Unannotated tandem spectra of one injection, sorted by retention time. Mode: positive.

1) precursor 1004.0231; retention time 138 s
242.9266 6
311.7925 5
337.0030 8
364.9065 8
481.7020 10
496.8556 10
502.7831 9
539.9934 6
566.4537 8
585.9261 5
590.5676 10
604.0500 7
673.6055 9
682.8937 10
696.7548 5
706.7949 18
712.7208 8
713.9799 5
747.9740 7
781.7276 10
793.5451 12
819.6296 6
835.9495 6
839.6381 16
853.3071 4
921.9984 7
928.1718 10
942.3259 3
943.8666 7
943.9926 100
944.9225 7
944.9854 19
946.0085 8
947.0062 6

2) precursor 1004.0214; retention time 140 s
83.0224 5
115.0388 5
204.8870 4
267.9424 4
325.9057 7
449.8918 3
491.7130 4
510.7925 4
517.8935 6
554.6832 3
587.7811 5
622.0281 3
644.0284 3
670.7231 2
735.9800 4
738.6766 3
772.8870 4
791.7402 3
792.7650 4
812.5867 5
845.0797 4
915.9059 3
924.9874 3
943.8455 2
943.9942 100
944.9877 19
945.9977 5
949.4202 4
966.7263 3

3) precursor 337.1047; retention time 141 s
115.0369 11
131.0014 22
141.9575 12
147.8979 8
170.9469 10
173.0070 18
182.9321 8
194.8534 7
200.9543 13
202.9358 12
207.9982 11
208.8878 7
221.1136 15
238.0679 14
247.9433 13
250.9783 6
253.1216 5
257.0503 7
260.9024 17
269.9252 13
272.7026 11
288.9036 6
293.8716 11
308.8943 15
311.0968 11
312.9438 15
337.1052 100

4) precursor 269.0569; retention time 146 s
95.0890 13
99.1194 16
112.1214 12
123.0405 12
131.0031 42
133.1463 9
134.9074 14
149.0155 29
150.9361 36
151.0838 16
153.1668 20
156.0189 15
160.9908 10
167.0197 29
170.9130 16
172.0283 14
175.1062 12
177.0062 100
183.9938 12
195.0132 52
196.0064 12
208.8289 5
209.0781 16
211.0984 15
212.9242 18
213.0338 19
223.0063 13
223.0501 36
226.0029 17
226.8867 11
233.2338 12
241.8838 14
243.9124 12
251.1495 13
253.0563 12

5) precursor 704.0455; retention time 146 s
80.9492 2
115.0408 7
167.9346 4
188.8978 6
262.9693 4
332.9336 3
338.1122 6
374.8633 5
403.2101 5
404.8227 5
411.4748 5
440.9763 3
464.3602 5
492.8475 5
496.8185 6
496.9305 4
496.9550 4
519.8571 4
549.8774 4
555.9584 7
602.0239 14
620.9943 4
622.0064 3
624.9924 3
632.4293 2
637.9686 5
644.0098 100
644.1674 5
644.3903 2
644.9592 7
645.0019 19
646.0444 8
646.7067 2
646.9911 3
680.3373 3
681.3844 3

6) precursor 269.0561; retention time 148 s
93.0709 9
100.9935 9
131.0017 34
140.0430 13
149.0127 18
150.9359 5
152.8990 9
158.9009 8
165.9984 16
174.9039 11
174.9844 12
177.0092 100
182.9988 16
193.1231 11
195.0225 57
206.9824 20
207.1722 16
207.9839 18
211.0787 13
216.9149 10
217.0796 10
227.1049 16
229.9354 13
239.0230 13
260.9323 9

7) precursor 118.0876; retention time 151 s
89.9401 4
90.9488 9
99.0047 3
101.0224 3
118.0875 100

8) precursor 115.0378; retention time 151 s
97.0718 15
97.1185 4
115.0378 100

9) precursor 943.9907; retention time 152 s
327.1977 4
477.9998 5
578.3236 8
586.8080 6
610.2302 3
622.0352 4
623.0231 3
624.0312 2
635.7310 5
644.0204 4
657.7717 3
688.8568 4
693.7809 4
707.7907 4
715.8107 7
738.2263 3
762.9179 3
804.7048 8
822.6662 5
850.7761 4
889.4445 3
922.0033 3
943.9890 100

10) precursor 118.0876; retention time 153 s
85.9461 3
87.9977 1
88.9286 3
90.9485 7
98.8950 3
99.9397 2
100.9328 6
118.0875 100

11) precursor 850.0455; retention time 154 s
83.0221 5
191.0479 10
214.9630 6
216.9637 12
225.9313 8
227.9234 6
243.9444 5
245.9401 12
246.9198 8
248.8818 7
253.9303 9
263.1984 5
271.9362 8
319.9293 11
339.9394 6
340.9365 5
361.9305 6
380.7718 13
397.1097 6
411.9818 7
451.9747 8
521.9459 6
523.9661 14
537.7109 6
542.9153 9
563.9644 11
568.7948 6
655.9892 11
677.0025 14
685.8157 7
797.9043 6
807.9354 8
808.0038 100
808.8826 6
809.0126 30
850.0569 20

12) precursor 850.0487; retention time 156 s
129.9846 5
173.9916 6
203.9462 7
225.0701 6
225.9270 6
227.9308 5
228.9131 4
234.9341 6
236.9666 7
245.9374 20
247.9375 6
248.9157 6
320.9168 12
321.9383 4
331.8726 6
344.9273 8
388.9872 4
391.9287 6
402.9767 7
437.7190 5
480.9177 9
519.8380 5
536.3233 5
558.7897 5
583.9763 16
654.3286 5
676.9724 8
686.3921 6
701.5190 11
706.6730 6
722.8696 5
735.4290 6
808.0051 100
809.0046 24
848.4986 6
850.0475 24

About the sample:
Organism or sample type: Mus musculus
Instrument: maXis 4G
Preparation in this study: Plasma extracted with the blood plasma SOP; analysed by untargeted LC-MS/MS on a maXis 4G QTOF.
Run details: group: germ-free mouse
Study: Nobel twin study blood plasma
Keywords: blood, serum, twins, NAFLD, Cirrhosis
MassIVE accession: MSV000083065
